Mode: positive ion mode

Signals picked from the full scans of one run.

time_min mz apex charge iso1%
17.17 482.413 2.5e2 - -
17.17 564.532 2.1e2 - -
17.18 658.512 1.7e2 1 66
17.18 584.488 1.6e2 - -
17.19 445.321 2.0e2 - -
17.19 531.446 1.7e2 - -
17.19 546.471 1.5e2 - -
17.20 473.364 1.5e2 - -
17.21 608.585 2.4e2 - -
17.21 441.350 1.8e2 - -
17.21 607.550 1.7e2 - -
17.21 636.625 1.5e2 - -
17.22 604.558 2.2e2 1 60
17.22 600.496 1.9e2 - -
17.22 521.463 1.8e2 - -
17.22 548.498 1.8e2 - -
17.22 481.420 1.6e2 - -
17.22 524.504 1.6e2 1 52
17.22 610.604 1.6e2 - -
17.22 547.478 1.6e2 - -
17.23 542.431 2.0e2 - -
17.23 498.396 1.8e2 - -
17.23 357.258 1.8e2 - -
17.23 534.487 1.7e2 - -
17.23 475.387 1.5e2 - -
17.23 587.487 1.5e2 - -
17.23 527.429 1.5e2 - -
17.24 620.595 2.1e2 - -
17.24 545.464 1.5e2 - -
17.25 482.415 2.2e2 - -
17.25 656.554 1.7e2 1 57
17.26 519.449 1.7e2 - -
17.26 617.513 1.7e2 - -
17.26 622.610 1.7e2 - -
17.27 658.517 1.7e2 - -
17.28 505.421 1.6e2 - -
17.28 572.456 2.4e2 - -
17.28 524.491 1.9e2 - -
17.28 506.448 1.5e2 - -
17.29 590.542 1.9e2 - -
17.29 405.313 1.6e2 - -
17.30 562.508 2.0e2 - -
17.31 586.486 2.0e2 - -
17.32 526.423 1.9e2 - -
17.32 523.481 1.7e2 - -
17.33 419.320 2.2e2 - -
17.33 560.495 1.6e2 - -
17.33 509.464 1.6e2 - -
17.34 570.456 2.2e2 - -
17.35 708.506 2.3e2 1 65
17.35 577.516 1.8e2 - -
17.36 763.512 4.0e2 - -
17.36 708.512 2.4e2 1 64
17.36 566.539 2.1e2 - -
17.37 764.533 4.6e2 1 49
17.37 750.518 3.1e2 1 60
17.37 663.455 2.8e2 1 47
17.37 694.495 2.4e2 - -
17.37 588.528 1.5e2 - -
17.38 592.568 2.1e2 - -
17.38 531.435 1.9e2 - -
17.39 520.463 1.7e2 - -
17.39 523.483 1.6e2 - -
17.40 594.569 2.2e2 - -
17.40 550.508 2.2e2 - -
17.40 636.610 1.7e2 - -
17.40 487.376 1.5e2 - -
17.41 562.517 1.8e2 - -
17.41 588.517 1.6e2 - -
17.41 628.532 1.6e2 - -
17.41 417.310 1.5e2 - -
17.42 564.530 2.3e2 - -
17.42 566.547 1.9e2 - -
17.43 648.612 1.6e2 - -
17.43 596.598 1.6e2 - -
17.43 395.330 1.6e2 - -
17.43 602.530 1.5e2 - -
17.44 529.419 2.1e2 - -
17.44 547.479 1.5e2 - -
17.44 632.587 1.9e2 - -
17.44 510.481 1.7e2 - -
17.44 860.663 1.6e2 1 65
17.44 532.454 1.6e2 - -
17.45 528.411 2.7e2 - -
17.45 523.475 1.5e2 - -
17.46 816.635 2.2e2 1 57
17.46 582.575 1.7e2 - -
17.47 482.413 2.3e2 - -
17.47 485.379 1.9e2 - -
17.47 571.471 1.8e2 - -
17.47 469.400 1.5e2 - -
17.48 772.607 2.5e2 1 53
17.48 572.455 2.4e2 - -
17.48 604.559 2.0e2 - -
17.48 524.495 1.8e2 - -
17.48 702.544 1.6e2 - -
17.49 529.426 2.2e2 - -
17.49 566.542 2.0e2 - -
17.49 468.398 1.7e2 - -
17.49 506.438 1.6e2 - -
17.49 542.431 1.6e2 - -
17.49 574.508 1.5e2 - -
17.50 535.482 1.6e2 - -
17.50 608.596 2.2e2 - -
17.50 563.498 1.7e2 - -
17.51 728.588 2.8e2 1 53
17.51 573.466 1.8e2 - -
17.51 520.457 1.6e2 - -
17.52 634.603 1.9e2 - -
17.52 758.217 1.8e2 - -
17.52 537.501 1.6e2 - -
17.53 684.197 6.8e2 1 70
17.53 684.563 3.2e2 1 59
17.53 440.356 2.5e2 - -
17.53 698.212 2.1e2 1 70
17.53 506.447 1.7e2 - -
17.53 491.420 1.6e2 - -
17.54 507.446 1.8e2 - -
17.54 699.586 1.7e2 - -
17.54 547.475 1.5e2 - -
17.54 686.589 1.5e2 - -
17.55 614.499 2.3e2 - -
17.55 565.503 1.8e2 - -
17.55 698.587 1.8e2 - -
17.55 487.381 1.7e2 - -
17.55 648.619 1.5e2 - -
17.55 642.554 1.5e2 - -
17.55 686.198 3.6e2 1 52
17.55 640.533 2.8e2 1 58
17.55 618.570 2.1e2 - -
17.55 496.441 1.8e2 - -
17.55 441.350 1.8e2 - -
17.55 545.463 1.6e2 - -
17.56 562.515 1.8e2 - -
17.56 503.414 1.8e2 - -
17.56 597.499 1.8e2 - -
17.56 520.461 1.6e2 - -
17.56 574.514 1.5e2 - -
17.57 596.509 2.6e2 - -
17.57 594.582 1.7e2 - -
17.57 561.491 1.6e2 - -
17.58 608.585 2.0e2 - -
17.58 610.614 1.5e2 - -
17.59 557.446 2.2e2 - -
17.59 622.610 1.8e2 - -
17.59 698.595 1.6e2 - -
17.60 552.507 2.9e2 - -
17.60 620.585 2.2e2 - -
17.60 508.456 2.0e2 - -
17.61 103.955 2.2e2 - -
17.61 513.412 2.2e2 - -
17.61 531.425 2.0e2 - -
17.61 508.462 2.0e2 - -
17.61 491.418 1.8e2 - -
17.61 553.497 1.7e2 - -
17.62 445.319 2.3e2 - -
17.62 401.282 2.2e2 1 27
17.63 357.258 1.8e2 - -
17.63 520.455 1.8e2 - -
17.63 548.493 1.7e2 - -
17.63 603.521 1.5e2 - -
17.64 522.480 2.1e2 - -
17.64 529.418 1.8e2 - -
17.65 586.478 1.8e2 - -
17.66 542.435 1.8e2 - -
17.66 590.548 1.8e2 - -
17.66 584.478 1.5e2 - -
17.67 776.226 2.0e2 1 76
17.67 548.499 1.7e2 - -
17.67 487.375 1.6e2 - -
17.68 419.327 2.4e2 - -
17.68 482.420 2.1e2 - -
17.68 517.427 2.0e2 - -
17.68 620.595 1.9e2 - -
17.68 535.474 1.9e2 - -
17.68 557.456 1.8e2 - -
17.68 487.380 1.8e2 - -
17.68 520.464 1.6e2 - -
17.68 459.347 1.5e2 - -
17.68 583.480 1.5e2 - -
17.69 571.467 1.9e2 - -
17.69 498.398 1.8e2 - -
17.69 632.590 1.7e2 - -
17.69 534.485 1.7e2 - -
17.69 636.623 1.6e2 - -
17.69 443.330 1.5e2 - -
17.70 454.374 2.2e2 - -
17.70 407.328 1.9e2 - -
17.70 606.580 1.9e2 - -
17.70 493.432 1.8e2 - -
17.70 602.537 1.6e2 - -
17.70 429.313 1.6e2 - -
17.70 473.368 1.6e2 - -
17.70 559.474 1.5e2 - -
17.71 440.361 2.3e2 - -
17.71 529.426 2.1e2 - -
17.71 700.592 1.9e2 - -
17.71 477.403 1.8e2 - -
17.71 523.484 1.6e2 - -
17.71 699.586 1.5e2 - -
17.72 550.515 2.1e2 - -
17.72 524.496 2.0e2 - -
17.72 410.345 2.0e2 - -
17.72 585.481 1.8e2 - -
17.72 543.446 1.8e2 - -
17.72 601.500 1.6e2 - -
17.72 433.344 1.6e2 - -
17.72 537.498 1.5e2 - -
17.72 519.444 2.2e2 - -
17.72 479.420 1.5e2 - -
17.72 648.623 1.5e2 - -
17.72 561.495 1.5e2 - -
17.73 578.544 2.2e2 - -
17.73 580.563 2.0e2 - -
17.73 586.477 1.9e2 - -
17.73 535.485 1.9e2 - -
17.73 468.406 1.7e2 - -
17.73 615.501 1.6e2 - -
17.73 515.422 1.6e2 - -
17.73 646.608 1.5e2 - -
17.74 608.597 1.9e2 - -
17.74 573.471 1.8e2 - -
17.74 465.403 1.8e2 - -
17.74 489.400 1.7e2 - -
17.74 563.514 1.6e2 - -
17.74 501.404 1.6e2 - -
17.74 559.466 1.6e2 - -
17.75 454.376 2.1e2 - -
17.75 566.544 2.0e2 - -
17.75 592.566 1.9e2 - -
17.75 507.447 1.8e2 - -
17.75 523.475 1.8e2 - -
17.75 545.459 1.8e2 - -
17.75 634.609 1.6e2 - -
17.76 531.436 2.2e2 - -
17.76 536.498 2.1e2 - -
17.76 600.498 1.9e2 - -
17.76 604.559 1.9e2 - -
17.76 421.343 1.9e2 - -
17.76 503.416 1.8e2 - -
17.76 618.577 1.7e2 - -
17.76 574.507 1.6e2 - -
17.76 417.310 1.6e2 - -
17.76 409.342 1.5e2 - -
17.77 468.397 1.9e2 - -
17.77 505.430 1.9e2 - -
17.77 509.466 1.8e2 - -
17.77 617.511 1.7e2 - -
17.77 463.389 1.6e2 - -
17.77 431.327 1.6e2 - -
17.77 601.511 1.5e2 - -
17.77 440.356 2.6e2 - -
17.77 570.463 2.2e2 - -
17.77 521.461 2.0e2 - -
17.77 533.464 1.8e2 - -
17.77 576.528 1.7e2 - -
17.77 475.388 1.7e2 - -
17.77 534.477 1.6e2 - -
17.77 588.520 1.6e2 - -
17.78 529.422 2.0e2 - -
17.78 549.491 1.8e2 - -
17.79 486.815 1.0e3 1 36
17.79 527.842 6.7e2 1 43
17.79 484.822 2.1e2 - -
17.79 610.611 1.6e2 - -
17.80 146.979 3.3e2 - -
17.80 445.789 2.3e2 - -
17.81 490.808 2.1e3 - -
17.81 334.869 1.2e3 - -
17.81 449.784 1.0e3 1 24
17.81 467.795 7.5e2 - -
17.81 453.782 3.9e2 - -
17.81 447.787 2.2e2 - -
17.82 338.866 9.0e2 - -
17.82 190.976 7.9e2 - -
17.82 102.507 7.8e2 - -
17.82 192.976 4.9e2 - -
17.82 103.506 4.7e2 - -
17.82 104.506 3.7e2 - -
17.82 171.984 3.6e2 - -
17.82 107.961 3.5e2 - -
17.82 109.961 2.4e2 - -
17.82 132.957 2.1e2 - -
17.82 349.905 2.0e2 - -
17.82 312.880 1.7e2 - -
17.82 114.018 1.5e2 - -
17.82 123.957 3.0e2 - -
17.82 145.919 2.5e2 - -
17.82 302.854 2.3e2 - -
17.82 142.925 1.7e2 - -
17.83 182.951 6.4e2 - -
17.83 139.922 6.0e2 - -
17.83 186.955 3.3e2 - -
17.84 180.950 3.7e2 - -
17.84 184.948 2.3e2 - -
17.85 172.953 6.7e2 - -
17.85 131.929 3.7e2 - -
17.85 144.982 2.7e2 - -
17.85 146.981 1.5e2 - -
17.88 285.848 1.5e2 - -
17.89 110.016 4.0e2 - -
17.89 121.958 1.6e2 - -
17.90 153.950 2.1e2 - -
17.91 149.952 4.5e2 1 6
17.91 303.878 1.6e2 - -
17.91 285.856 1.5e2 - -
17.92 158.958 7.0e2 - -
17.92 128.951 2.6e2 - -
17.92 299.884 1.7e2 - -
17.93 182.980 4.9e2 - -
17.93 295.878 2.0e2 - -
17.94 154.987 4.1e2 - -
17.95 130.965 3.7e2 - -
17.96 258.881 3.4e2 - -
17.96 111.976 2.1e2 - -
17.97 141.953 8.9e2 - -
17.98 159.968 1.6e2 1 18
18.01 287.883 3.1e2 - -
18.03 113.958 8.3e2 - -
18.10 246.860 2.5e2 1 13
